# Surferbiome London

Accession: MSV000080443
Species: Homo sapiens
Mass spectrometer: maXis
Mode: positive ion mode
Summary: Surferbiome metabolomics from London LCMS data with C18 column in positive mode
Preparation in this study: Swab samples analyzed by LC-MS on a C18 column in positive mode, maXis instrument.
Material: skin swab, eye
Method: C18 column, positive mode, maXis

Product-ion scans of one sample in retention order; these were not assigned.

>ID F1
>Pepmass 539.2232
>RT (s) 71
1) 337.1065;1000
2) 338.1067;641
3) 225.1119;575
4) 226.1217;355
5) 366.1335;355
6) 365.1027;258
7) 365.1351;251
8) 133.0482;237
9) 225.1429;233
10) 169.1291;213
11) 175.1221;213
12) 334.0974;213
13) 341.1394;213
14) 165.0564;209
15) 364.1423;209
16) 355.1740;206
17) 79.9058;202
18) 139.1140;202
19) 251.1587;199
20) 309.1647;195
21) 247.0925;192
22) 257.1704;192
$$$$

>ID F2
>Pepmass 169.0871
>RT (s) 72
1) 169.0886;1000
2) 133.0698;611
3) 139.0437;428
4) 128.0380;417
5) 137.0538;411
6) 107.0502;400
7) 131.9726;395
8) 151.0547;395
9) 109.1127;383
10) 97.0664;378
11) 137.0328;378
12) 141.0563;372
13) 123.0791;355
14) 111.0838;344
15) 150.0887;333
16) 105.0706;328
17) 151.1084;328
18) 99.0446;311
19) 102.0243;306
20) 109.0638;306
21) 151.0782;306
22) 152.0801;300
$$$$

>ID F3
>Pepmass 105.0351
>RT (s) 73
1) 105.0350;1000
2) 77.0426;215
$$$$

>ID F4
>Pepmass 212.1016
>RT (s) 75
1) 149.0614;1000
2) 105.0352;374
3) 150.0643;154
4) 106.0402;56
5) 148.8203;55
6) 123.0492;53
7) 150.1035;51
8) 195.0974;48
9) 95.0887;47
10) 125.0862;46
11) 107.0503;43
12) 165.0616;43
13) 103.0429;42
14) 113.0578;42
15) 128.0516;42
16) 138.1288;42
17) 194.1256;42
18) 101.1368;41
19) 169.0904;41
20) 193.0916;39
21) 195.0407;39
22) 109.9595;37
$$$$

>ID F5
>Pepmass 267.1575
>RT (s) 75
1) 153.1411;1000
2) 238.0863;859
3) 93.0700;834
4) 209.1196;808
5) 240.1951;808
6) 240.1705;795
7) 249.1153;782
8) 135.0459;770
9) 203.0245;770
10) 149.0580;757
11) 251.0360;757
12) 131.0540;744
13) 181.0910;718
14) 231.2169;718
15) 131.0882;705
16) 157.0874;692
17) 143.0690;680
18) 124.9195;667
19) 250.1535;667
20) 183.0975;654
21) 132.1023;628
22) 223.0601;628
$$$$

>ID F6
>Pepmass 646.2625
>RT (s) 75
1) 149.0617;1000
2) 315.1250;744
3) 337.1055;558
4) 332.1527;324
5) 333.1534;184
6) 403.0835;172
7) 150.0634;165
8) 148.9838;155
9) 337.9747;136
10) 343.1693;132
11) 337.1675;130
12) 342.9667;122
13) 485.1502;122
14) 87.0029;120
15) 283.1983;118
16) 186.1225;116
17) 324.0979;116
18) 480.1106;116
19) 313.9296;114
20) 316.1297;114
21) 343.0256;114
22) 151.0743;112
$$$$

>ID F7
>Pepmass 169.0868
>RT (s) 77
1) 151.0741;1000
2) 147.0406;491
3) 123.0798;419
4) 162.0792;413
5) 146.0684;395
6) 109.0672;389
7) 123.1183;383
8) 133.0984;359
9) 125.1349;353
10) 137.0629;347
11) 122.9960;335
12) 160.0156;329
13) 144.9605;323
14) 133.0618;317
15) 166.0563;299
16) 135.0434;287
17) 151.1132;270
18) 134.9579;263
19) 141.0525;258
20) 105.0664;120
21) 158.0153;120
22) 96.0505;102
$$$$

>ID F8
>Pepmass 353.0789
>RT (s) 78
1) 181.0839;1000
2) 195.0619;863
3) 262.0705;470
4) 114.0939;434
5) 167.1107;417
6) 217.0463;405
7) 295.1295;405
8) 141.0949;387
9) 276.0907;387
10) 105.0353;363
11) 183.1023;345
12) 186.9909;339
13) 195.0319;339
14) 213.0556;339
15) 144.1423;333
16) 184.0754;333
17) 239.0929;321
18) 135.1080;309
19) 193.0659;309
20) 335.0894;309
21) 289.0483;298
22) 292.1591;298
$$$$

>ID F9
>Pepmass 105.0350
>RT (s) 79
1) 105.0351;1000
2) 92.0161;321
3) 79.0532;253
$$$$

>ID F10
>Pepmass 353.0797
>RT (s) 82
1) 353.0810;1000
2) 183.1009;898
3) 79.0622;547
4) 213.1112;525
5) 181.0834;511
6) 105.0352;503
7) 249.1089;503
8) 133.0849;431
9) 152.1096;431
10) 239.9579;416
11) 207.1179;409
12) 223.1365;401
13) 194.0563;394
14) 85.0632;387
15) 337.2003;387
16) 195.0650;380
17) 223.0889;380
18) 271.1982;380
19) 351.2136;380
20) 110.0700;358
21) 195.0934;358
22) 343.0182;358
$$$$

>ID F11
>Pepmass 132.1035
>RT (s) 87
1) 132.1044;1000
2) 86.0985;432
3) 87.1031;225
4) 88.0126;154
5) 102.0405;151
$$$$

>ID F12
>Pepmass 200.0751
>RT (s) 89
1) 200.0759;1000
2) 155.0717;929
3) 163.0774;736
4) 95.0497;621
5) 163.1138;561
6) 167.0660;539
7) 183.1042;539
8) 183.1434;505
9) 91.0538;467
10) 155.0176;467
11) 183.0699;461
12) 155.0470;406
13) 147.1205;401
14) 137.0995;390
15) 124.0502;385
16) 81.0776;379
17) 101.9984;379
18) 125.0685;374
19) 106.0409;357
20) 141.0907;352
21) 108.0895;341
22) 109.0718;341
$$$$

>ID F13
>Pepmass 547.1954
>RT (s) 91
1) 337.1058;1000
2) 338.1078;215
3) 233.0773;140
4) 337.1478;79
5) 195.0613;72
6) 338.1489;49
7) 500.1690;44
8) 180.0866;42
9) 330.0946;42
10) 289.1132;40
11) 343.0331;39
12) 313.1131;37
13) 184.1399;36
14) 277.8812;36
15) 257.0813;36
16) 545.3541;36
17) 299.0533;35
18) 140.0277;35
19) 183.1125;33
20) 294.0247;33
21) 260.0861;32
22) 231.1746;31
$$$$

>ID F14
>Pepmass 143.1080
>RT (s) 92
1) 143.1088;1000
2) 125.0976;607
3) 107.0881;380
4) 98.0699;261
5) 107.1141;237
6) 85.0658;234
7) 126.1066;234
8) 97.0626;227
9) 125.9849;224
10) 120.0250;220
11) 82.0128;200
12) 96.0878;190
13) 108.0440;176
14) 84.9609;163
15) 101.0869;163
16) 83.0838;108
17) 132.9039;44
$$$$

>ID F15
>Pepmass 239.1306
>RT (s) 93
1) 163.0752;1000
2) 105.0336;227
3) 176.0972;194
4) 134.0984;183
5) 77.0428;176
6) 121.0357;171
7) 193.0501;168
8) 164.0802;165
9) 125.0954;155
10) 130.1161;150
11) 221.1151;150
12) 89.0640;145
13) 181.0896;142
14) 199.0228;142
15) 117.0924;140
16) 137.0611;134
17) 106.0410;132
18) 114.0918;132
19) 133.0913;132
20) 105.0709;127
21) 91.0580;121
22) 147.0460;121
$$$$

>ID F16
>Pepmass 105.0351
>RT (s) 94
1) 105.0350;1000
2) 99.0271;548
$$$$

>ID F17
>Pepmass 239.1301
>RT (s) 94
1) 163.0768;1000
2) 105.0343;818
3) 89.0602;182
4) 115.0791;182
5) 191.0721;179
6) 164.0796;174
7) 143.0669;166
8) 211.0620;164
9) 228.0603;161
10) 163.0403;153
11) 165.1334;153
12) 123.0516;151
13) 222.0959;148
14) 133.0916;146
15) 194.1537;143
16) 204.1140;141
17) 211.1371;141
18) 153.0921;138
19) 205.0864;138
20) 117.0967;130
21) 223.1316;130
22) 163.1145;128
$$$$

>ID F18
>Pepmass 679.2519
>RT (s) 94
1) 365.1388;1000
2) 337.1067;699
3) 366.1423;409
4) 367.1377;133
5) 163.0771;86
6) 338.1140;77
7) 339.1137;73
8) 475.1328;73
9) 254.0121;72
10) 493.1217;69
11) 377.0774;68
12) 287.0892;64
13) 340.2815;63
14) 243.0971;62
15) 421.1621;62
16) 488.1549;62
17) 513.1095;62
18) 353.3040;61
19) 583.1392;61
20) 504.6120;60
21) 251.0963;59
22) 290.6909;59
$$$$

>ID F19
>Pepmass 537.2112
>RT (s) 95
1) 337.1079;1000
2) 225.1128;133
3) 338.1107;102
4) 365.1398;101
5) 353.0810;96
6) 334.0981;74
7) 229.9314;73
8) 226.1226;71
9) 313.1030;60
10) 269.1306;60
11) 283.1085;60
12) 285.1693;54
13) 183.0359;53
14) 210.9985;52
15) 223.0975;52
16) 366.2020;52
17) 283.1486;52
18) 325.1550;52
19) 340.1035;52
20) 261.1198;51
21) 185.0504;50
22) 501.1127;50
$$$$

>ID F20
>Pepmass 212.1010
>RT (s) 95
1) 149.0615;1000
2) 105.0345;212
3) 195.1047;103
4) 150.0648;102
5) 208.9389;47
6) 129.1045;38
7) 155.0760;37
8) 119.0862;35
9) 106.0348;34
10) 175.1514;34
11) 109.1046;33
12) 164.1055;33
13) 194.1343;33
14) 171.1163;33
15) 138.1313;32
16) 169.0856;32
17) 95.0908;30
18) 154.0998;30
19) 87.0457;28
20) 135.0831;28
21) 139.0534;28
22) 148.9916;28
$$$$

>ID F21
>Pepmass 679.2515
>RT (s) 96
1) 365.1363;1000
2) 337.1071;387
3) 366.1389;258
4) 338.1057;161
5) 365.1953;77
6) 163.0729;74
7) 321.3409;60
8) 241.2034;56
9) 286.9943;46
10) 365.2767;46
11) 164.0797;45
12) 414.0725;45
13) 516.1251;45
14) 389.0397;44
15) 201.0099;43
16) 258.7252;43
17) 193.0966;43
18) 407.0601;43
19) 367.1370;41
20) 332.0077;41
21) 278.9424;39
22) 399.0902;39
$$$$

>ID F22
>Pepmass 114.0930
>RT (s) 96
1) 114.0935;1000
2) 95.0538;112
3) 97.0677;84
$$$$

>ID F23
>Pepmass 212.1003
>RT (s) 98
1) 149.0604;1000
2) 105.0360;424
3) 106.0379;130
4) 150.0658;110
5) 170.1236;97
6) 169.0880;82
7) 195.1276;80
8) 107.0884;66
9) 105.0767;66
10) 93.0723;61
11) 195.1032;58
12) 141.0527;57
13) 178.1789;57
14) 109.1023;56
15) 115.0746;54
16) 177.0901;54
17) 124.1098;52
18) 99.0466;51
19) 129.0794;51
20) 122.0369;51
21) 143.0951;50
22) 144.0407;50
$$$$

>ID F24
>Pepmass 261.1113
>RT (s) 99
1) 261.1136;1000
2) 227.1658;294
3) 209.1139;253
4) 143.1072;221
5) 206.1550;178
6) 244.0957;173
7) 241.0740;165
8) 225.1154;158
9) 109.0629;156
10) 249.0682;153
11) 242.1120;151
12) 246.0843;148
13) 158.0581;144
14) 227.0901;139
15) 121.1010;134
16) 156.0179;134
17) 245.1501;134
18) 202.2040;131
19) 226.1517;131
20) 179.1009;126
21) 243.1565;126
22) 233.0917;124
$$$$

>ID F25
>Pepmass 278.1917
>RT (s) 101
1) 278.1918;1000
2) 207.1450;493
3) 205.1031;394
4) 157.0948;355
5) 243.1817;333
6) 105.0367;329
7) 257.1067;320
8) 183.1108;312
9) 95.0480;299
10) 167.1161;290
11) 147.0842;281
12) 150.0206;281
13) 218.1084;281
14) 191.0913;277
15) 217.0702;277
16) 251.0170;277
17) 233.1321;273
18) 114.1021;268
19) 195.0989;268
20) 153.0918;264
21) 165.0947;260
22) 179.1008;255
$$$$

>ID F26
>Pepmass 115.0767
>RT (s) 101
1) 115.0763;1000
2) 84.0231;132
3) 97.0311;119
4) 85.0668;113
5) 99.0209;104
6) 97.0686;93
7) 99.0426;91
8) 105.0156;72
$$$$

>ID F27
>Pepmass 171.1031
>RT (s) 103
1) 171.1043;1000
2) 153.0894;838
3) 130.0614;685
4) 151.1134;631
5) 152.0851;622
6) 126.0954;613
7) 127.0772;604
8) 109.1024;585
9) 156.0899;585
10) 95.0527;577
11) 83.0874;559
12) 148.9755;549
13) 154.0970;549
14) 157.0874;532
15) 95.0849;522
16) 135.0835;504
17) 143.0652;487
18) 153.0501;441
19) 108.0915;432
20) 99.0447;414
21) 160.0561;406
22) 97.0743;396
$$$$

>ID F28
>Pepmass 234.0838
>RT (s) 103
1) 234.0839;1000
2) 177.9349;421
3) 134.0912;386
4) 156.1122;350
5) 199.0977;340
6) 161.9959;325
7) 203.0953;325
8) 139.0742;320
9) 173.0815;320
10) 123.1131;310
11) 155.1071;310
12) 89.8893;304
13) 153.0903;304
14) 225.0708;304
15) 119.0556;274
16) 119.0817;274
17) 147.0794;269
18) 175.0722;269
19) 190.1304;264
20) 126.0596;259
21) 201.0607;259
22) 216.1282;259
$$$$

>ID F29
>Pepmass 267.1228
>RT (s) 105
1) 267.1219;1000
2) 194.0841;893
3) 163.0806;639
4) 227.2082;574
5) 139.0766;557
6) 123.0866;549
7) 105.0319;533
8) 177.0424;533
9) 179.0637;533
10) 253.0399;533
11) 171.0710;508
12) 204.0966;508
13) 181.0188;492
14) 250.0983;483
15) 162.0908;475
16) 107.0873;467
17) 166.0796;467
18) 179.1062;467
19) 249.0243;467
20) 231.1273;459
21) 233.1363;459
22) 180.0812;443
$$$$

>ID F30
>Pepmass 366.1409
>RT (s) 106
1) 366.1406;1000
2) 167.0723;674
3) 302.1997;435
4) 122.1466;429
5) 202.0794;413
6) 223.0966;380
7) 196.0913;375
8) 193.1324;353
9) 343.0768;353
10) 213.1168;348
11) 321.1227;348
12) 151.0962;342
13) 280.0822;342
14) 244.1327;337
15) 206.1262;331
16) 115.0447;326
17) 277.1490;321
18) 364.1118;321
19) 87.0436;310
20) 117.0920;288
21) 183.1053;288
22) 252.0982;283
$$$$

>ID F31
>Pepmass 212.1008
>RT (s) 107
1) 149.0615;1000
2) 105.0348;381
3) 150.0643;154
4) 195.1040;104
5) 151.0768;78
6) 177.0938;64
7) 144.8555;50
8) 193.1258;50
9) 113.0261;48
10) 186.1632;48
11) 201.0777;48
12) 107.0873;47
13) 165.0233;46
14) 169.1292;46
15) 106.0367;44
16) 163.0705;44
17) 179.0504;43
18) 152.0704;43
19) 139.1211;42
20) 141.0575;42
21) 171.1751;42
22) 174.0426;42
$$$$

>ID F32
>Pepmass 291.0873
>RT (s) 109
1) 139.0408;1000
2) 176.0589;625
3) 291.0873;537
4) 165.0566;375
5) 147.0450;293
6) 198.0759;279
7) 119.0536;276
8) 99.0486;261
9) 259.0680;261
10) 169.0571;258
11) 141.0600;254
12) 199.1377;254
13) 255.1308;240
14) 153.0921;230
15) 131.0701;226
16) 193.1577;226
17) 257.1554;226
18) 123.0465;219
19) 130.0412;216
20) 288.0566;216
21) 272.1456;212
22) 149.0655;208
$$$$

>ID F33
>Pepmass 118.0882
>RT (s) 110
1) 118.0880;1000
2) 103.8962;115
3) 77.0252;80
$$$$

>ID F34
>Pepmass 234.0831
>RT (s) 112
1) 234.0829;1000
2) 199.1345;802
3) 217.1041;636
4) 201.1537;578
5) 220.1386;570
6) 230.0816;570
7) 183.1243;562
8) 105.0319;553
9) 151.1134;537
10) 225.0826;496
11) 143.0690;487
12) 93.0757;479
13) 111.0838;479
14) 172.1360;479
15) 114.0958;462
16) 129.0522;462
17) 208.0028;462
18) 199.1008;455
19) 117.0857;446
20) 157.0499;430
21) 203.0952;430
22) 170.1207;413
$$$$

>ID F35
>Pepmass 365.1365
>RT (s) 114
1) 365.1376;1000
2) 167.0710;189
3) 276.1243;138
4) 185.0833;135
5) 363.2298;128
6) 167.1120;122
7) 241.0863;119
8) 247.0925;116
9) 168.0767;110
10) 166.0924;108
11) 223.0890;107
12) 314.0987;107
13) 193.0221;105
14) 315.0788;105
15) 335.2102;104
16) 289.1682;102
17) 137.0701;100
18) 184.1372;100
19) 219.1046;100
20) 181.0455;97
21) 213.0996;96
22) 189.0410;94
$$$$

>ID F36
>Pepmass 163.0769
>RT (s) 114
1) 163.0782;1000
2) 105.0335;979
3) 135.0436;315
4) 126.0641;299
5) 121.1010;286
6) 139.0320;286
7) 147.1011;274
8) 155.0386;274
9) 145.0780;253
10) 144.0742;241
11) 105.0523;187
12) 102.9703;183
13) 127.0750;162
14) 100.9610;137
15) 145.0517;133
16) 98.0718;66
17) 131.0472;50
$$$$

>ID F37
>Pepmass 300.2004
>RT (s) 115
1) 137.0615;1000
2) 283.1762;806
3) 133.0899;339
4) 167.0696;189
5) 185.0528;189
6) 147.1180;184
7) 283.2321;179
8) 127.0458;177
9) 206.1550;172
10) 195.0573;165
11) 285.1418;165
12) 101.0649;162
13) 89.0638;160
14) 139.0789;160
15) 161.0637;160
16) 267.1250;160
17) 132.1052;157
18) 157.9806;157
19) 185.1339;157
20) 282.1622;157
21) 298.1430;157
22) 90.0665;155
$$$$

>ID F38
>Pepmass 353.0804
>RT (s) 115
1) 351.2094;1000
2) 331.1428;652
3) 141.0598;609
4) 167.0674;583
5) 163.1136;565
6) 210.0751;565
7) 291.0565;565
8) 338.1318;557
9) 153.1165;548
10) 173.1207;539
11) 95.0480;530
12) 144.0408;513
13) 333.1732;513
14) 279.1584;504
15) 305.0438;504
16) 123.0844;496
17) 183.0383;496
18) 212.0996;496
19) 247.2144;487
20) 269.1333;487
21) 282.0754;487
22) 334.1774;487
$$$$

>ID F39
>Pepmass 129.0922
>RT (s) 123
1) 111.0826;1000
2) 83.0876;896
3) 129.0930;609
4) 118.0448;287
5) 111.0482;160
6) 112.0118;156
7) 84.0870;88
8) 82.0632;81
$$$$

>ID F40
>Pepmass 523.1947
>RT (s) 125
1) 337.1062;1000
2) 338.1074;200
3) 209.0797;123
4) 339.1054;55
5) 263.0959;50
6) 251.1255;44
7) 173.1338;34
8) 275.1343;34
9) 418.7254;34
10) 514.2079;34
11) 335.0101;33
12) 268.1396;32
13) 309.0391;32
14) 137.0607;31
15) 476.1985;31
16) 149.0605;30
17) 295.1106;30
18) 280.7715;29
19) 202.1107;29
20) 341.1958;29
21) 133.0528;29
22) 253.1032;28
$$$$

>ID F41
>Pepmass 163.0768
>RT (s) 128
1) 163.0758;1000
2) 105.0366;562
3) 145.0926;229
4) 117.0385;197
5) 81.0687;165
6) 129.0903;165
7) 95.0481;160
8) 125.9214;160
9) 130.0162;160
10) 79.0535;157
11) 107.0586;149
12) 143.0525;149
13) 147.0820;147
14) 117.0751;136
15) 139.0088;136
16) 100.9930;128
17) 135.0781;125
18) 151.1087;117
19) 105.9897;115
20) 104.9689;91
21) 131.1361;88
22) 139.9831;85
$$$$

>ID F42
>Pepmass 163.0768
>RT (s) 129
1) 163.0769;1000
2) 105.0359;451
3) 136.0922;362
4) 120.0882;343
5) 117.0750;284
6) 121.1033;249
7) 135.0506;249
8) 148.0769;245
9) 129.0927;241
10) 106.0378;237
11) 152.0509;237
12) 123.0867;226
13) 119.0470;218
14) 136.0458;198
15) 152.1882;198
16) 145.1021;113
17) 127.0101;105
18) 135.8465;23
19) 142.8457;23
$$$$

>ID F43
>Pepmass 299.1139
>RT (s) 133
1) 268.0717;1000
2) 209.0816;631
3) 281.1439;537
4) 299.1170;488
5) 223.0521;484
6) 203.1107;422
7) 185.0836;397
8) 194.0590;387
9) 259.0650;373
10) 98.9741;369
11) 255.0230;355
12) 199.0979;303
13) 97.0655;293
14) 297.1279;282
15) 161.1367;279
16) 214.1105;275
17) 169.0522;272
18) 202.0500;265
19) 177.0211;261
20) 279.1249;261
21) 281.0979;261
22) 111.0670;254
$$$$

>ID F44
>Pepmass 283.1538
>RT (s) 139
1) 283.1507;1000
2) 281.1995;231
3) 99.0460;167
4) 95.0496;141
5) 281.1434;132
6) 207.0992;127
7) 111.0816;118
8) 267.1287;118
9) 265.1429;112
10) 163.0739;111
11) 223.1012;101
12) 133.1077;100
13) 113.0915;89
14) 209.1121;89
15) 265.1029;82
16) 249.1196;80
17) 109.1064;79
18) 144.1003;79
19) 267.1606;77
20) 149.1332;76
21) 193.0938;75
22) 201.1131;75
$$$$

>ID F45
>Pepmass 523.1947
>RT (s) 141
1) 337.1060;1000
2) 338.1087;343
3) 209.0812;139
4) 281.1362;108
5) 283.1539;95
6) 267.1194;87
7) 244.1307;85
8) 153.0942;75
9) 339.1449;62
10) 204.1191;59
11) 271.0868;55
12) 283.1168;49
13) 263.0973;45
14) 195.1006;44
15) 282.1119;44
16) 341.1583;44
17) 270.1320;41
18) 295.1535;41
19) 366.6958;41
20) 255.0866;40
21) 95.0887;39
22) 260.1564;39
$$$$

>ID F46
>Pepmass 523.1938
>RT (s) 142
1) 337.1060;1000
2) 338.1118;335
3) 283.1536;175
4) 244.1299;108
5) 339.1146;102
6) 269.1419;94
7) 253.0714;90
8) 195.1022;85
9) 211.0955;84
10) 307.1006;84
11) 279.1184;80
12) 267.1221;80
13) 281.1393;77
14) 363.1491;75
15) 173.0736;71
16) 78.0368;69
17) 284.1558;69
18) 341.1136;65
19) 143.1142;64
20) 203.1066;64
21) 300.1748;62
22) 369.9615;62
$$$$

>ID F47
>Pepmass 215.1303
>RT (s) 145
1) 215.1282;1000
2) 153.0948;585
3) 125.0964;580
4) 181.0863;508
5) 141.0542;464
6) 107.0915;437
7) 181.1272;425
8) 197.1205;425
9) 180.1107;398
10) 127.1098;392
11) 161.0991;381
12) 171.1013;381
13) 155.1048;354
14) 179.1049;348
15) 150.1353;332
16) 188.0940;332
17) 200.1065;326
18) 158.0857;321
19) 165.0924;315
20) 127.0056;309
21) 152.0460;309
22) 156.0776;309
$$$$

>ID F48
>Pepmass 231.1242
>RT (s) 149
1) 179.1098;1000
2) 231.1260;867
3) 215.1276;617
4) 213.1188;528
5) 167.1053;407
6) 197.1100;399
7) 151.1136;383
8) 157.0875;319
9) 127.9145;311
10) 99.0496;306
11) 196.1377;302
12) 195.1547;294
13) 195.0992;286
14) 101.0630;278
15) 105.0361;270
16) 111.0818;270
17) 177.0928;270
18) 99.0863;266
19) 119.0926;262
20) 185.0638;262
21) 111.0986;258
22) 180.0334;250
$$$$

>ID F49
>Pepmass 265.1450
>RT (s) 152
1) 265.1445;1000
2) 205.1236;390
3) 231.1392;373
4) 193.0862;317
5) 135.1174;243
6) 187.1109;241
7) 203.1540;230
8) 162.0642;200
9) 249.1447;189
10) 167.0725;171
11) 204.0721;171
12) 231.0709;169
13) 206.0351;165
14) 201.0861;158
15) 147.1228;156
16) 152.0802;156
17) 249.0556;152
18) 119.0947;147
19) 133.1023;145
20) 150.0669;143
21) 178.0834;143
22) 181.1605;143
$$$$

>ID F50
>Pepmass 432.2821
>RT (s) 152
1) 415.2561;1000
2) 432.2818;490
3) 133.0864;391
4) 177.1153;175
5) 416.2585;136
6) 221.1392;87
7) 225.1057;78
8) 417.2620;75
9) 233.0837;74
10) 89.0633;66
11) 132.1029;66
12) 125.0990;61
13) 155.0955;56
14) 236.1364;55
15) 134.0904;52
16) 155.0708;49
17) 283.1747;48
18) 418.2676;46
19) 371.2274;39
20) 179.0690;38
21) 290.1382;38
22) 125.0595;37
$$$$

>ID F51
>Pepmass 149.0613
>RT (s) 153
1) 149.0616;1000
2) 105.0345;182
3) 107.0507;123
4) 121.0676;72
5) 106.0367;63
6) 93.0681;33
7) 123.0823;32
8) 91.0597;31
9) 129.0727;29
10) 86.0414;28
11) 130.0116;28
12) 103.0409;25
13) 122.0721;25
14) 137.0609;24
15) 115.8886;23
16) 133.0987;18
17) 130.0819;11
18) 121.0989;10
$$$$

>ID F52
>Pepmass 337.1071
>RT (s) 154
1) 337.1062;1000
2) 175.0970;70
3) 125.0943;65
4) 146.0543;51
5) 157.0866;45
6) 203.1039;42
7) 213.0924;42
8) 319.2138;42
9) 265.1405;41
10) 114.1029;41
11) 249.1003;41
12) 250.1044;40
13) 171.1127;37
14) 197.0894;37
15) 122.0985;37
16) 110.1055;36
17) 303.1235;36
18) 168.0684;36
19) 204.1080;36
20) 318.2149;36
21) 215.1096;35
22) 250.0742;35
$$$$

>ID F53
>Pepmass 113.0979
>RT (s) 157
1) 113.0975;1000
2) 95.0872;922
3) 96.0897;133
4) 81.9336;116
$$$$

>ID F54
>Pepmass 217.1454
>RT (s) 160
1) 217.1454;1000
2) 125.0981;181
3) 97.1011;175
4) 201.1135;166
5) 183.1055;163
6) 151.0793;128
7) 173.0811;124
8) 196.0915;121
9) 181.0866;118
10) 119.0869;117
11) 189.0945;112
12) 79.0605;106
13) 96.0916;105
14) 165.0897;98
15) 159.1195;89
16) 152.1195;86
17) 147.0336;85
18) 162.1098;82
19) 129.0569;79
20) 156.0750;79
21) 111.0437;78
22) 129.0252;78
$$$$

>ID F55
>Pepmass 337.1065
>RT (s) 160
1) 337.1068;1000
2) 157.0866;161
3) 175.0972;141
4) 143.1097;112
5) 112.0847;83
6) 249.1467;71
7) 95.0481;64
8) 329.7733;64
9) 321.1333;61
10) 321.1733;60
11) 335.1523;57
12) 257.0987;54
13) 321.1095;51
14) 155.0411;49
15) 239.1567;49
16) 223.0564;47
17) 111.0787;46
18) 147.0867;46
19) 167.0700;46
20) 115.0768;45
21) 147.0481;45
22) 312.1395;45
$$$$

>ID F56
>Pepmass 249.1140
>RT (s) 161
1) 249.1144;1000
2) 231.1225;172
3) 159.0822;118
4) 167.1112;118
5) 213.1117;100
6) 215.1326;87
7) 233.1187;81
8) 195.1028;73
9) 157.0657;72
10) 201.0578;62
11) 219.1007;58
12) 204.0778;56
13) 191.1055;55
14) 171.0831;54
15) 185.1219;54
16) 129.0735;52
17) 149.0992;47
18) 234.0890;45
19) 139.1187;39
20) 131.0858;38
21) 128.1010;36
22) 207.0778;36
$$$$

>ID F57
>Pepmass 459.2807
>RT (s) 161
1) 459.2839;1000
2) 133.0882;825
3) 177.1126;688
4) 221.1436;500
5) 233.0794;391
6) 209.1145;266
7) 415.2505;227
8) 89.0594;225
9) 239.1486;225
10) 353.2210;200
11) 275.1111;184
12) 338.1207;177
13) 123.1175;175
14) 363.2060;175
15) 274.0998;173
16) 178.1199;168
17) 457.2943;166
18) 165.0973;164
19) 201.1819;161
20) 193.0551;159
21) 261.1192;159
22) 291.0971;159
$$$$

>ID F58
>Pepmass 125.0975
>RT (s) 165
1) 125.0981;1000
2) 97.0711;176
3) 97.1043;176
4) 81.0739;153
5) 107.0872;147
6) 83.0511;116
7) 109.0275;108
$$$$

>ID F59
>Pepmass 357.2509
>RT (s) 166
1) 357.2507;1000
2) 112.0888;342
3) 163.0765;207
4) 157.0873;96
5) 183.1055;92
6) 343.1605;85
7) 233.0400;83
8) 223.1351;82
9) 118.1118;78
10) 222.0540;78
11) 355.1894;78
12) 191.1074;77
13) 141.0921;75
14) 241.0831;71
15) 279.1019;69
16) 127.0842;69
17) 195.0934;69
18) 105.0340;68
19) 185.0987;68
20) 200.1119;65
21) 323.1931;65
22) 329.7371;64
$$$$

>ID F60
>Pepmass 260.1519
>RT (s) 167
1) 243.1256;1000
2) 183.1031;672
3) 207.1004;453
4) 207.1376;351
5) 225.1091;313
6) 179.1091;292
7) 260.1519;273
8) 244.1305;255
9) 165.0948;240
10) 225.1470;232
11) 167.1076;208
12) 208.1064;177
13) 141.0947;173
14) 163.1148;160
15) 135.0833;153
16) 149.0952;147
17) 218.1681;137
18) 136.1131;120
19) 123.0854;118
20) 139.0764;118
21) 255.1760;114
22) 184.1095;111
$$$$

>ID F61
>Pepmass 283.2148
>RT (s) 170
1) 283.2150;1000
2) 112.0885;517
3) 265.1433;68
4) 99.0449;31
5) 123.0433;30
6) 247.1339;21
7) 113.0911;13
8) 225.1165;13
9) 207.1014;13
10) 121.0294;12
11) 172.1350;12
12) 201.1339;11
13) 267.1216;10
14) 266.1839;9
15) 135.0851;9
16) 266.1487;9
17) 179.0730;9
18) 249.1495;9
19) 85.0338;7
20) 267.1886;7
21) 256.1068;7
22) 110.0679;7
$$$$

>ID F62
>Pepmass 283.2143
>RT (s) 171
1) 283.2151;1000
2) 112.0886;518
3) 265.1454;142
4) 181.0478;66
5) 113.0910;61
6) 167.1040;44
7) 225.1144;41
8) 101.0625;41
9) 123.0443;40
10) 99.0460;39
11) 121.0319;35
12) 247.1336;31
13) 223.1306;26
14) 83.0488;26
15) 119.0839;25
16) 121.0652;25
17) 267.1614;23
18) 205.1201;22
19) 177.1272;22
20) 113.0612;21
21) 249.1510;21
22) 187.1137;20
$$$$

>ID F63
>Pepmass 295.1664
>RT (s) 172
1) 295.1670;1000
2) 293.1422;294
3) 139.0506;278
4) 151.0808;208
5) 151.0401;202
6) 127.0795;138
7) 181.0509;134
8) 279.1683;131
9) 293.1869;130
10) 199.1795;117
11) 109.0339;109
12) 279.1286;109
13) 98.0127;107
14) 133.0872;103
15) 183.0679;103
16) 237.9453;103
17) 241.1296;103
18) 233.1564;100
19) 228.1080;97
20) 153.0895;96
21) 276.1476;96
22) 278.1906;96
$$$$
